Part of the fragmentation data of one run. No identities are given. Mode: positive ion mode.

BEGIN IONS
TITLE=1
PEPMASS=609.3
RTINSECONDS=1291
124.1 37
144.6 39
166.1 43
168.6 40
221.1 45
232.2 43
258.4 55
260.7 51
268.1 35
281.2 40
290.1 45
303.7 35
325.2 40
398.6 36
410.8 38
443.4 35
502.4 33
530.1 46
545.8 33
561.6 41
607.1 36
609.3 100
END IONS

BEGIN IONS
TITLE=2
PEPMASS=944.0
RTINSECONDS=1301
413.3 23
452.6 15
652.1 17
662.7 23
687.7 20
724.7 32
736.8 10
791.1 7
800.7 21
829.2 19
846.6 19
875.6 25
914.9 7
921.4 23
928.9 11
941.6 8
943.8 14
944.0 100
944.1 34
944.2 17
END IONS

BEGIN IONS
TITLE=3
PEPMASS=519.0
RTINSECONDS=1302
122.1 31
155.6 22
188.1 28
351.4 26
363.1 27
364.9 24
381.2 21
406.2 22
413.2 23
421.8 21
441.8 25
449.8 25
451.5 22
478.9 21
480.5 29
498.5 100
498.7 25
507.5 53
508.0 21
510.0 25
516.9 26
519.0 22
END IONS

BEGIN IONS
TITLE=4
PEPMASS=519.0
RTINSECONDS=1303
133.1 28
166.1 21
191.8 27
234.1 23
243.2 33
243.7 29
279.8 31
364.4 22
405.8 22
407.8 27
459.8 24
462.3 22
490.0 23
498.5 100
498.7 23
499.5 23
501.8 29
507.5 49
508.0 31
508.8 22
510.1 29
516.6 32
END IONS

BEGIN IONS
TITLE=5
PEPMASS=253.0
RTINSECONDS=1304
58.6 15
62.8 16
113.0 16
124.0 15
168.9 15
171.5 16
175.1 17
191.1 16
195.9 16
198.9 37
199.4 17
199.9 30
200.9 17
203.9 19
216.9 72
217.9 17
220.9 18
235.0 100
235.9 30
236.9 18
248.9 17
253.0 42
END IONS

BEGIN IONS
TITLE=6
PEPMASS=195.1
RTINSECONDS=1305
54.3 26
67.4 35
121.0 63
124.6 28
126.6 33
130.7 40
134.9 38
139.0 29
149.0 28
153.0 97
155.0 36
157.0 65
159.1 40
161.6 36
164.5 30
165.0 35
167.0 72
170.0 26
175.0 100
177.1 29
182.0 28
185.0 33
END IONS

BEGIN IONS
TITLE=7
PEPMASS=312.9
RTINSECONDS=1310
149.1 31
165.3 37
167.1 28
229.1 31
230.9 33
242.1 34
253.4 29
258.9 45
260.2 28
260.9 28
266.4 35
276.9 38
289.9 33
290.9 30
290.9 29
294.7 29
294.9 100
300.0 36
301.9 32
308.2 32
311.2 29
312.9 61
END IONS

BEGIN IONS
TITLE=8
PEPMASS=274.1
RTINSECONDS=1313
49.6 27
93.2 23
109.8 22
118.7 22
128.2 27
157.0 44
162.9 24
180.9 25
182.9 23
198.9 39
212.9 37
213.6 23
214.9 26
216.9 49
224.5 26
235.0 100
236.5 26
253.0 29
255.1 26
258.0 24
262.9 28
274.3 36
END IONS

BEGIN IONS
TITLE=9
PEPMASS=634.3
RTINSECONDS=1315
124.1 37
146.1 42
177.1 47
190.1 54
193.8 42
199.1 54
199.6 54
221.1 100
225.1 39
243.1 66
265.1 39
265.2 56
270.7 38
276.2 61
282.9 37
284.7 38
299.2 36
301.8 61
330.8 39
345.4 44
351.6 40
634.3 43
END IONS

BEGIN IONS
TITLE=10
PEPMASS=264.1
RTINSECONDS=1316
121.0 41
124.9 55
133.0 47
133.9 38
153.0 40
155.0 49
166.6 54
173.5 50
180.9 67
181.1 39
186.9 40
192.1 56
198.9 77
209.4 44
212.9 39
217.0 39
227.0 56
234.1 44
244.9 100
246.9 42
252.9 48
260.9 42
END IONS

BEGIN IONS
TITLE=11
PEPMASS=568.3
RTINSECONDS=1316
102.1 48
133.1 100
144.1 60
146.1 62
155.1 62
168.1 62
177.1 54
190.1 41
212.6 43
215.1 52
250.5 41
254.1 58
272.8 49
274.8 40
289.1 49
299.2 45
302.6 43
309.2 40
316.0 48
325.6 45
499.8 43
568.4 40
END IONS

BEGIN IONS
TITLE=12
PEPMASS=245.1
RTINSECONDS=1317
75.7 26
136.0 24
155.1 30
158.5 22
168.5 23
174.9 27
179.0 26
186.4 45
195.4 23
208.0 27
211.0 24
212.4 22
212.9 25
213.5 24
215.1 29
221.9 27
226.9 27
230.9 26
232.9 25
239.9 28
241.1 22
245.1 100
END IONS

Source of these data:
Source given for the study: mouse
MS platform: maXis
Dataset: Autism MIA mouse model 20140808
